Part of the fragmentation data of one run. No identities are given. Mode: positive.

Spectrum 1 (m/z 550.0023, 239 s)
-----
87.042[12]
89.059[93]
102.068[13]
124.080[18]
133.086[100]
146.093[21]
155.099[30]
177.113[68]
199.125[19]
221.138[31]
254.141[17]
500.219[19]
518.225[19]
536.238[13]
-----

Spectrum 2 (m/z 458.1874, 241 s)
-----
122.071[38]
123.077[14]
225.102[11]
241.100[7]
255.108[9]
283.108[9]
299.140[66]
301.118[16]
326.124[8]
327.133[10]
399.159[8]
427.152[12]
449.179[9]
458.191[100]
-----

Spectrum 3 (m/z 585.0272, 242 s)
-----
89.058[86]
123.079[21]
133.085[100]
166.087[28]
177.111[80]
188.106[25]
201.107[29]
210.131[22]
221.139[32]
228.084[23]
232.130[26]
243.147[21]
299.141[22]
582.242[24]
-----

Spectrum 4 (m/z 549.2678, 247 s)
-----
87.044[10]
107.084[12]
122.071[10]
177.163[10]
206.039[10]
297.129[12]
299.134[25]
364.217[12]
404.197[11]
411.221[10]
486.204[11]
529.016[11]
535.687[10]
549.268[100]
-----

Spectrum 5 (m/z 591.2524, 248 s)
-----
122.075[37]
123.078[26]
124.087[48]
278.181[14]
282.123[21]
283.117[17]
285.126[19]
299.139[26]
320.128[14]
442.211[14]
582.254[27]
583.252[22]
584.251[16]
591.252[100]
-----

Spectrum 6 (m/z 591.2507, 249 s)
-----
110.070[34]
122.074[20]
123.080[40]
124.086[75]
216.114[17]
221.138[27]
253.114[23]
255.109[18]
299.138[34]
303.142[18]
375.162[17]
583.255[45]
584.261[22]
591.249[100]
-----

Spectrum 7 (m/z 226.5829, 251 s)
-----
98.975[7]
112.988[5]
126.967[10]
143.004[6]
165.006[8]
166.121[6]
175.113[5]
194.974[6]
206.069[6]
206.243[6]
209.157[7]
214.052[9]
215.075[100]
220.045[7]
-----

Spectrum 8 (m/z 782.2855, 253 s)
-----
297.122[9]
299.129[9]
300.145[8]
315.143[9]
330.157[9]
479.241[13]
509.219[11]
523.237[16]
538.253[19]
582.249[100]
583.253[47]
599.237[10]
764.276[18]
782.289[25]
-----

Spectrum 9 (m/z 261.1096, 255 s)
-----
120.062[4]
162.019[8]
165.073[5]
189.083[5]
207.137[4]
214.216[11]
244.122[8]
250.981[7]
252.131[5]
259.227[4]
261.109[100]
-----

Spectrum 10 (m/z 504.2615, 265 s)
-----
133.085[16]
136.102[12]
162.108[24]
164.097[13]
221.080[16]
233.077[12]
297.135[16]
299.137[14]
309.126[20]
321.688[13]
367.107[14]
488.502[12]
501.840[14]
504.267[100]
-----

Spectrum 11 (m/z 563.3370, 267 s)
-----
89.058[55]
133.091[17]
164.099[11]
177.053[18]
177.111[18]
219.137[12]
221.084[23]
221.136[13]
228.080[11]
261.141[15]
438.327[19]
526.064[15]
547.276[16]
563.330[100]
-----

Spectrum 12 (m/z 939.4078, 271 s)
-----
123.080[30]
124.085[38]
253.109[17]
281.104[18]
286.133[34]
297.125[21]
313.157[36]
355.165[100]
582.248[25]
583.264[24]
622.277[21]
640.297[22]
653.271[27]
939.409[99]
-----

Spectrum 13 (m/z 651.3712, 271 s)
-----
166.093[8]
200.094[7]
221.082[13]
221.139[6]
225.082[7]
285.121[6]
473.325[14]
475.339[100]
476.336[10]
648.386[7]
649.221[6]
649.357[24]
649.605[6]
651.376[87]
-----

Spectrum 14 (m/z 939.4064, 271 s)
-----
123.078[11]
124.088[11]
286.130[9]
312.143[7]
313.151[9]
354.157[11]
355.166[58]
356.170[11]
583.259[14]
585.244[10]
622.272[7]
640.287[11]
653.276[21]
939.410[100]
-----

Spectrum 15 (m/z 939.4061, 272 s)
-----
123.080[9]
124.086[8]
286.128[7]
297.124[9]
311.137[8]
313.153[12]
354.161[8]
355.165[51]
356.168[13]
583.259[11]
585.255[7]
653.277[17]
654.282[8]
939.410[100]
-----

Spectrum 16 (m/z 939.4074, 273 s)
-----
123.078[6]
124.084[11]
297.128[6]
313.153[14]
355.165[46]
356.167[13]
567.243[7]
583.257[7]
585.252[12]
622.276[7]
640.299[5]
653.276[15]
654.283[7]
939.410[100]
-----

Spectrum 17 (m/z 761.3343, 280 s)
-----
110.076[11]
123.080[18]
124.084[13]
297.120[53]
299.136[16]
313.156[12]
330.157[10]
355.166[13]
583.254[100]
584.256[59]
585.263[24]
597.249[11]
640.307[15]
653.271[13]
-----

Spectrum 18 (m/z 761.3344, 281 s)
-----
124.083[8]
269.131[10]
297.122[44]
298.126[17]
299.139[15]
313.152[7]
355.162[20]
356.165[9]
563.282[9]
583.259[100]
584.260[43]
585.213[7]
585.254[11]
653.271[15]
-----

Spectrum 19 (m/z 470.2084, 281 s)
-----
122.069[20]
123.072[14]
170.059[13]
236.097[12]
249.128[13]
253.139[20]
257.118[15]
282.113[22]
287.134[43]
312.150[26]
355.164[100]
356.172[16]
461.209[15]
467.280[20]
-----

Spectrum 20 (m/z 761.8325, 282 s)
-----
237.101[9]
269.122[14]
281.110[8]
297.123[49]
298.130[9]
299.139[19]
355.168[15]
356.159[12]
582.250[10]
583.254[100]
584.261[50]
585.258[16]
609.268[9]
760.110[9]
-----

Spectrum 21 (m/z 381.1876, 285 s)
-----
109.099[7]
119.083[3]
121.102[15]
133.095[4]
161.068[3]
161.131[10]
163.035[4]
171.011[4]
177.126[6]
321.169[7]
323.154[5]
332.194[3]
368.953[3]
381.191[100]
-----

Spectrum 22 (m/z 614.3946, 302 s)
-----
141.017[24]
145.100[13]
255.211[15]
299.140[36]
365.325[22]
383.329[82]
384.335[21]
401.340[71]
402.345[23]
541.357[21]
542.355[12]
559.363[100]
560.370[23]
577.374[51]
-----

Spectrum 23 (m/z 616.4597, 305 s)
-----
175.130[60]
243.942[61]
245.932[62]
267.941[46]
269.937[46]
287.950[48]
299.139[78]
329.962[54]
393.968[51]
401.341[47]
475.993[83]
539.999[74]
558.016[46]
616.468[100]
-----

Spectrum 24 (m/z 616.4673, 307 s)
-----
233.178[62]
243.940[69]
245.933[76]
246.921[100]
247.934[91]
287.946[57]
331.956[65]
373.966[62]
391.974[69]
393.973[71]
413.974[71]
540.015[61]
558.016[52]
616.462[76]
-----

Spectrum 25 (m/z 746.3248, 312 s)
-----
122.072[12]
196.123[10]
272.811[9]
297.120[21]
299.137[17]
344.176[12]
372.166[9]
403.191[11]
417.201[13]
461.190[10]
462.203[21]
479.048[10]
731.938[10]
746.316[100]
-----

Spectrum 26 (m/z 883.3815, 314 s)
-----
123.078[8]
225.100[8]
282.114[11]
286.133[16]
287.135[12]
297.120[12]
299.138[57]
583.255[8]
584.268[27]
585.251[31]
597.246[44]
598.247[13]
865.370[9]
883.382[100]
-----

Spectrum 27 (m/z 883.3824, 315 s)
-----
219.122[10]
286.133[11]
287.134[16]
299.139[100]
300.143[13]
329.102[13]
579.240[14]
583.257[21]
584.258[39]
585.249[28]
586.258[10]
597.247[30]
598.253[16]
883.384[88]
-----

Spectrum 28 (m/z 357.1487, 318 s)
-----
145.108[7]
147.112[6]
149.073[6]
209.006[7]
211.154[6]
223.168[8]
285.184[6]
295.171[6]
314.146[7]
315.288[10]
325.709[6]
349.214[6]
355.267[11]
357.145[100]
-----

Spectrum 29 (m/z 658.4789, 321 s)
-----
117.090[100]
142.009[10]
175.135[67]
233.175[54]
291.129[11]
291.218[43]
329.150[17]
357.148[43]
358.138[11]
361.151[11]
387.161[15]
465.334[11]
655.218[11]
655.332[16]
-----

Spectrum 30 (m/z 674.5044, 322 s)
-----
117.073[15]
117.093[24]
131.071[14]
175.132[49]
287.140[17]
343.135[25]
351.206[16]
357.147[37]
358.154[14]
362.203[15]
375.153[15]
441.210[15]
499.344[31]
674.509[100]
-----

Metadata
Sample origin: Homo sapiens
Instrument: maXis impact HD
Study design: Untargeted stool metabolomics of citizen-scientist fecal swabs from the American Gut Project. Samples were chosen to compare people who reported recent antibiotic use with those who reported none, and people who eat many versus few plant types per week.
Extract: 90% ethanol-water
Material: stool (fecal swab)
Method: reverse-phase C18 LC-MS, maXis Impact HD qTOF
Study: American Gut Phase 1 - Metabolomics
Accession: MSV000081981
